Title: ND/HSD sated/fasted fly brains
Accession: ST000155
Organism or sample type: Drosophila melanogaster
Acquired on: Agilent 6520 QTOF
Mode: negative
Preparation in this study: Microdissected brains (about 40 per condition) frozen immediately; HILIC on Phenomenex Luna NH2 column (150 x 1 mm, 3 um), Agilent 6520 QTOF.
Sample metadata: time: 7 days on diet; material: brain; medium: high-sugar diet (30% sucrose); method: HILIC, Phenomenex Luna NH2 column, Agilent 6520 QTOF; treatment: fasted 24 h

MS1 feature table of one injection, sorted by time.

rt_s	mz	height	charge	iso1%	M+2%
1724	294.890	1.6e3	-	-	-
1724	287.912	9.5e2	-	-	-
1724	554.816	8.3e2	-	-	-
1725	441.872	1.3e3	-	-	-
1725	622.823	1.1e3	-	-	-
1725	595.796	8.8e2	-	-	-
1725	272.883	6.6e2	-	-	-
1726	196.905	1.0e3	-	-	-
1726	371.869	8.9e2	-	-	-
1726	700.796	8.2e2	1	63	-
1726	209.935	6.9e2	-	-	-
1727	150.936	8.6e2	-	-	-
1727	233.046	8.6e2	-	-	-
1727	198.952	7.9e2	-	-	-
1727	358.882	7.7e2	-	-	-
1727	372.867	7.3e2	-	-	-
1728	339.900	8.1e2	-	-	-
1728	681.792	8.0e2	-	-	-
1728	209.068	7.7e2	-	-	-
1728	724.988	7.1e2	-	-	-
1729	194.938	1.6e3	-	-	-
1729	413.874	1.5e3	-	-	-
1729	285.098	1.2e3	-	-	-
1729	581.812	8.2e2	-	-	-
1729	551.816	7.4e2	-	-	-
1730	639.780	9.0e2	-	-	-
1730	174.062	7.6e2	-	-	-
1730	797.451	6.9e2	-	-	-
1731	364.890	9.5e2	-	-	-
1731	354.858	8.1e2	-	-	-
1731	177.040	7.9e2	-	-	-
1731	639.784	7.9e2	-	-	-
1732	637.786	8.6e2	-	-	-
1733	797.957	7.0e2	-	-	-
1733	120.036	6.8e2	-	-	-
1734	233.043	7.8e2	-	-	-
1735	760.767	8.3e2	-	-	-
1736	722.472	6.7e2	-	-	-
1737	312.984	8.3e2	-	-	-
1737	640.785	6.9e2	-	-	-
1737	227.200	6.7e2	-	-	-
1737	196.908	6.7e2	-	-	-
1738	697.458	6.9e2	-	-	-
1739	141.018	6.6e2	-	-	-
1741	638.778	1.5e3	-	-	-
1741	311.905	1.4e3	-	-	-
1741	353.858	9.7e2	-	-	-
1742	115.077	9.6e2	-	-	-
1743	442.870	1.1e3	-	-	-
1743	399.866	9.2e2	-	-	-
1744	711.476	8.6e2	-	-	-
1747	314.901	1.0e3	-	-	-
1747	554.817	6.6e2	-	-	-
1748	171.139	1.1e3	-	-	-
1748	196.903	1.1e3	-	-	-
1748	287.913	1.0e3	-	-	-
1748	490.800	9.6e2	-	-	-
1748	137.936	8.0e2	-	-	-
1748	734.769	7.3e2	-	-	-
1749	415.874	1.7e3	-	-	-
1749	501.839	1.3e3	-	-	-
1749	330.915	1.0e3	-	-	-
1749	272.880	8.7e2	-	-	-
1749	312.979	6.5e2	-	-	-
1750	194.903	8.1e2	-	-	-
1750	209.932	7.6e2	-	-	-
1750	700.793	6.9e2	-	-	-
1750	247.050	6.4e2	-	-	-
1751	194.937	1.7e3	-	-	-
1751	399.863	1.3e3	-	-	-
1751	293.178	8.1e2	-	-	-
1751	958.973	7.6e2	-	-	-
1751	195.035	6.8e2	-	-	-
1752	214.914	1.4e3	-	-	-
1752	797.452	6.9e2	-	-	-
1753	168.963	8.2e2	-	-	-
1753	356.846	7.0e2	-	-	-
1753	722.973	6.7e2	-	-	-
1753	400.860	6.5e2	-	-	-
1754	208.070	1.5e3	-	-	-
1754	724.486	1.3e3	-	-	-
1754	209.069	6.9e2	-	-	-
1755	285.098	1.5e3	-	-	-
1755	1030.013	1.2e3	1	38	-
1755	371.866	8.1e2	-	-	-
1755	193.056	7.9e2	-	-	-
1757	177.041	1.1e3	-	-	-
1757	174.059	8.6e2	-	-	-
1757	807.989	7.4e2	-	-	-
1757	358.881	7.1e2	-	-	-
1758	810.962	7.7e2	-	-	-
1759	416.873	1.2e3	-	-	-
1759	254.905	8.1e2	-	-	-
1759	276.929	6.8e2	-	-	-
1760	621.827	7.0e2	-	-	-
1760	233.043	6.4e2	-	-	-
1761	314.905	1.0e3	-	-	-
1761	141.014	6.7e2	-	-	-
1761	697.470	6.5e2	-	-	-
1761	683.786	6.4e2	-	-	-
1762	330.916	1.2e3	-	-	-
1762	354.856	8.6e2	-	-	-
1762	176.931	6.4e2	-	-	-
1764	499.843	1.2e3	-	-	-
1764	655.792	9.0e2	-	-	-
1764	1031.984	7.5e2	-	-	-
1764	152.930	7.2e2	-	-	-
1764	968.991	7.0e2	-	-	-
1765	212.913	9.1e2	-	-	-
1765	209.935	6.8e2	-	-	-
1765	544.847	6.4e2	-	-	-
1766	983.997	1.6e3	-	-	-
1766	120.039	9.9e2	-	-	-
1766	196.906	8.8e2	-	-	-
1766	198.955	6.7e2	-	-	-
1767	434.970	7.7e2	-	-	-
1767	371.867	7.3e2	-	-	-
1767	254.904	7.0e2	-	-	-
1768	285.047	1.6e3	-	-	-
1768	192.903	1.6e3	-	-	-
1768	150.936	1.2e3	-	-	-
1768	313.906	8.3e2	-	-	-
1768	332.910	6.8e2	-	-	-
1769	380.904	1.6e3	-	-	-
1769	253.019	1.4e3	-	-	-
1769	691.976	1.2e3	-	-	-
1769	120.037	1.1e3	-	-	-
1769	339.897	9.1e2	-	-	-
1769	374.853	8.2e2	-	-	-
1769	605.996	7.0e2	-	-	-
1769	431.835	6.8e2	-	-	-
1769	297.028	6.5e2	-	-	-
1770	807.989	7.5e2	-	-	-
1771	214.912	1.0e3	-	-	-
1771	287.912	7.7e2	-	-	-
1772	247.050	9.3e2	-	-	-
1773	417.076	6.8e2	-	-	-
1774	415.877	1.5e3	-	-	-
1774	413.865	1.1e3	-	-	-
1774	697.458	7.8e2	-	-	-
1775	233.045	7.1e2	-	-	-
1775	697.465	6.6e2	-	-	-
1779	294.889	1.3e3	-	-	-
1779	259.921	1.1e3	-	-	-
1779	553.821	6.5e2	-	-	-
1782	415.872	1.1e3	-	-	-
1782	275.107	6.5e2	-	-	-
1783	234.923	1.7e3	-	-	-
1783	208.072	1.5e3	-	-	-
1783	697.966	6.5e2	-	-	-
1784	380.904	1.5e3	-	-	-
1784	700.797	6.7e2	-	-	-
1785	192.902	1.6e3	-	-	-
1785	171.141	8.9e2	-	-	-
1785	596.817	8.3e2	-	-	-
1787	227.205	6.4e2	-	-	-
1789	233.926	1.7e3	-	-	-
1789	192.905	1.2e3	-	-	-
1789	214.913	1.2e3	-	-	-
1789	354.856	8.6e2	-	-	-
1789	560.804	7.9e2	-	-	-
1791	212.917	6.8e2	-	-	-
1792	120.040	6.4e2	-	-	-
1793	313.909	6.5e2	-	-	-
1794	311.904	1.0e3	-	-	-
1794	233.045	9.2e2	-	-	-
1794	150.937	8.9e2	-	-	-
1794	810.962	7.3e2	-	-	-
1795	380.905	1.3e3	-	-	-
1796	416.873	1.0e3	-	-	-
1797	247.045	7.5e2	-	-	-
1798	285.097	1.2e3	-	-	-
1798	413.877	1.0e3	-	-	-
1798	260.918	9.3e2	-	-	-
1800	711.475	7.3e2	-	-	-
1800	195.032	6.5e2	-	-	-
1801	212.913	6.4e2	-	-	-
1803	379.912	6.9e2	-	-	-
1804	477.834	8.3e2	-	-	-
1805	364.890	7.9e2	-	-	-
1806	234.922	1.7e3	-	-	-
1807	596.819	8.8e2	-	-	-
1807	199.170	6.8e2	-	-	-
1807	176.930	6.4e2	-	-	-
1808	259.921	1.2e3	-	-	-
1808	260.922	9.1e2	-	-	-
1808	711.484	6.8e2	-	-	-
1808	374.858	6.4e2	-	-	-
1809	194.938	1.3e3	-	-	-
1809	294.892	9.5e2	-	-	-
1809	141.017	7.1e2	-	-	-
1809	371.870	6.8e2	-	-	-
1809	209.068	6.6e2	-	-	-
1810	120.038	8.6e2	-	-	-
1810	810.458	8.4e2	-	-	-
1811	233.926	1.6e3	-	-	-
1811	253.020	1.0e3	-	-	-
1811	502.839	6.4e2	-	-	-
1814	254.905	7.0e2	-	-	-
1815	293.178	7.2e2	-	-	-
1816	374.852	1.0e3	-	-	-
1818	710.467	1.1e3	-	-	-
1818	657.793	7.5e2	-	-	-
1818	442.872	7.5e2	-	-	-
1819	339.895	7.2e2	-	-	-
1819	379.910	7.1e2	-	-	-
1819	120.036	7.0e2	-	-	-
1820	260.918	8.0e2	-	-	-
1820	516.798	7.9e2	-	-	-
1820	173.077	7.7e2	-	-	-
1820	502.838	7.1e2	-	-	-
1820	205.159	6.8e2	-	-	-
1821	314.901	9.7e2	-	-	-
1821	177.041	9.1e2	-	-	-
1821	196.904	8.2e2	-	-	-
1821	622.825	7.7e2	-	-	-
1822	710.974	1.1e3	-	-	-
1822	194.902	6.8e2	-	-	-
1822	364.893	6.4e2	-	-	-
1823	477.835	8.8e2	-	-	-
1823	247.049	7.2e2	-	-	-
1824	193.054	1.1e3	-	-	-
1824	212.913	6.4e2	-	-	-
1825	283.266	1.1e3	-	-	-
1826	235.181	8.9e2	-	-	-
1826	639.781	7.3e2	-	-	-
1827	194.937	1.0e3	-	-	-
1827	724.489	7.3e2	-	-	-
1828	434.967	8.0e2	-	-	-
1829	807.994	8.1e2	-	-	-
1830	283.264	1.5e3	-	-	-
1831	311.904	9.6e2	-	-	-
1832	330.913	9.2e2	-	-	-
1832	442.869	7.7e2	-	-	-
1832	681.793	6.6e2	-	-	-
1833	413.854	7.3e2	-	-	-
1834	114.926	8.8e2	-	-	-
1834	560.800	7.0e2	-	-	-
1835	150.936	8.4e2	-	-	-
1835	330.919	7.6e2	-	-	-
1836	477.840	1.1e3	-	-	-
1836	724.485	9.3e2	-	-	-
1836	247.053	8.3e2	-	-	-
1836	235.183	8.1e2	-	-	-
1837	656.793	1.0e3	-	-	-
1837	196.906	9.0e2	-	-	-
1837	434.971	7.5e2	-	-	-
1837	287.912	6.6e2	-	-	-
1837	612.789	6.5e2	-	-	-
1839	594.777	1.1e3	-	-	-
1840	115.076	9.3e2	-	-	-
1841	227.203	1.0e3	-	-	-
1841	371.869	7.3e2	-	-	-
1842	138.938	7.0e2	-	-	-
1843	535.809	1.6e3	-	-	-
1843	285.050	1.2e3	-	-	-
1843	235.180	8.1e2	-	-	-
1843	417.075	6.4e2	-	-	-
1844	499.842	9.0e2	-	-	-
1844	194.902	8.2e2	-	-	-
1845	455.835	1.1e3	-	-	-
1845	120.038	1.0e3	-	-	-
1845	379.907	7.1e2	-	-	-
1846	314.905	8.0e2	-	-	-
1846	727.992	6.8e2	-	-	-
1846	339.896	6.6e2	-	-	-
1848	196.903	7.1e2	-	-	-
1849	247.050	8.7e2	-	-	-
1850	193.054	1.1e3	-	-	-
1850	413.872	1.1e3	-	-	-
1850	612.781	7.2e2	-	-	-
1850	655.788	6.8e2	-	-	-
1851	415.874	1.2e3	-	-	-
1851	691.980	9.4e2	-	-	-
1851	330.913	8.3e2	-	-	-
1852	194.937	1.5e3	-	-	-
1852	192.903	1.5e3	-	-	-
1852	285.047	1.5e3	-	-	-
1852	356.995	1.4e3	-	-	-
1852	441.870	1.2e3	-	-	-
1852	177.041	1.0e3	-	-	-
1852	249.024	1.0e3	-	-	-
1852	233.043	9.1e2	-	-	-
1852	173.076	8.2e2	-	-	-
1852	354.856	7.0e2	-	-	-
1853	233.924	1.9e3	-	-	-
1853	208.070	1.9e3	-	-	-
1853	318.888	1.5e3	-	-	-
1853	171.138	1.1e3	-	-	-
1853	358.879	8.9e2	-	-	-
1854	234.923	1.7e3	-	-	-
1854	285.099	1.5e3	-	-	-
1854	253.021	1.1e3	-	-	-
1854	416.869	7.8e2	-	-	-
1855	723.982	1.3e3	-	-	-
1857	199.171	7.0e2	-	-	-
1858	413.866	9.5e2	-	-	-
1860	196.906	8.8e2	-	-	-
1861	233.049	8.7e2	-	-	-
1861	596.818	7.3e2	-	-	-
1862	132.938	1.2e3	-	-	-
1862	152.931	7.8e2	-	-	-
1862	374.855	6.6e2	-	-	-
1863	259.919	9.9e2	-	-	-
1863	724.486	8.4e2	-	-	-
1864	283.262	1.1e3	-	-	-
1865	194.938	1.7e3	-	-	-
1865	259.921	1.1e3	-	-	-
1865	260.922	8.4e2	-	-	-
1866	212.916	8.8e2	-	-	-
1866	235.181	7.8e2	-	-	-
1866	448.986	7.3e2	-	-	-
1866	254.905	7.3e2	-	-	-
1867	150.936	8.3e2	-	-	-
1867	138.939	7.7e2	-	-	-
1867	499.843	7.7e2	-	-	-
1867	209.068	6.6e2	-	-	-
1867	227.202	6.4e2	-	-	-
1868	311.905	1.0e3	-	-	-
1868	413.859	8.0e2	-	-	-
1868	594.770	7.7e2	-	-	-
1868	174.059	7.5e2	-	-	-
1869	552.818	1.1e3	-	-	-
1869	247.049	9.2e2	-	-	-
1869	969.003	8.5e2	-	-	-
1870	314.906	8.5e2	-	-	-
1871	596.811	6.5e2	-	-	-
1872	199.170	7.0e2	-	-	-
1873	364.889	7.6e2	-	-	-
1874	330.917	8.2e2	-	-	-
1875	723.480	1.5e3	-	-	-
1875	115.076	8.7e2	-	-	-
1876	209.932	6.4e2	-	-	-
1878	594.775	8.2e2	-	-	-
1879	294.892	8.8e2	-	-	-
1879	656.789	8.1e2	-	-	-
1879	416.875	7.5e2	-	-	-
1879	209.069	6.9e2	-	-	-
1880	274.881	1.3e3	-	-	-
1880	171.137	1.0e3	-	-	-
1881	212.912	6.9e2	-	-	-
1882	958.973	9.9e2	-	-	-
1883	807.992	7.2e2	-	-	-
1886	415.876	1.1e3	-	-	-
1886	968.997	7.3e2	-	-	-
1887	287.910	6.5e2	-	-	-
1888	270.881	1.6e3	-	-	-
1888	114.925	6.7e2	-	-	-
1888	174.061	6.6e2	-	-	-
1889	177.041	9.6e2	-	-	-
1889	165.019	6.9e2	-	-	-
1890	560.802	6.4e2	-	-	-
1892	115.079	8.5e2	-	-	-
1893	274.883	1.2e3	-	-	-
1893	580.813	8.0e2	-	-	-
1893	339.899	7.0e2	-	-	-
1894	416.871	7.1e2	-	-	-
1894	195.035	7.1e2	-	-	-
1895	194.940	1.3e3	-	-	-
1895	413.875	8.3e2	-	-	-
1895	706.993	7.2e2	-	-	-
1896	430.830	7.7e2	-	-	-
1898	311.907	9.0e2	-	-	-
1898	656.789	7.5e2	-	-	-
1898	416.876	7.0e2	-	-	-
1899	253.020	9.3e2	-	-	-
1899	257.927	8.9e2	-	-	-
1899	205.157	8.1e2	-	-	-
1900	501.839	7.9e2	-	-	-
1900	214.913	7.5e2	-	-	-
1902	457.835	1.0e3	-	-	-
1902	1031.981	7.9e2	-	-	-
1904	193.052	8.8e2	-	-	-
1904	272.880	7.2e2	-	-	-
1906	364.892	6.5e2	-	-	-
1907	129.091	7.2e2	-	-	-
1907	275.105	7.1e2	-	-	-
1907	94.981	6.8e2	-	-	-
1907	152.930	6.4e2	-	-	-
1909	430.833	9.0e2	-	-	-
1909	499.841	7.8e2	-	-	-
1909	194.902	7.6e2	-	-	-
1909	176.933	6.9e2	-	-	-
1910	253.023	9.1e2	-	-	-
1910	199.171	7.5e2	-	-	-
1910	724.477	6.8e2	-	-	-
1910	137.935	6.4e2	-	-	-
1913	193.053	1.1e3	-	-	-
1914	412.822	1.8e3	-	-	-
1914	247.046	9.8e2	-	-	-
1915	314.900	9.3e2	-	-	-
1915	499.843	9.1e2	-	-	-
1916	150.938	8.6e2	-	-	-
1918	358.877	8.1e2	-	-	-
1919	98.952	6.6e2	-	-	-
1921	194.938	1.5e3	-	-	-
1921	235.182	9.5e2	-	-	-
1922	209.933	8.2e2	-	-	-
1922	413.825	8.1e2	-	-	-
1922	227.201	7.5e2	-	-	-
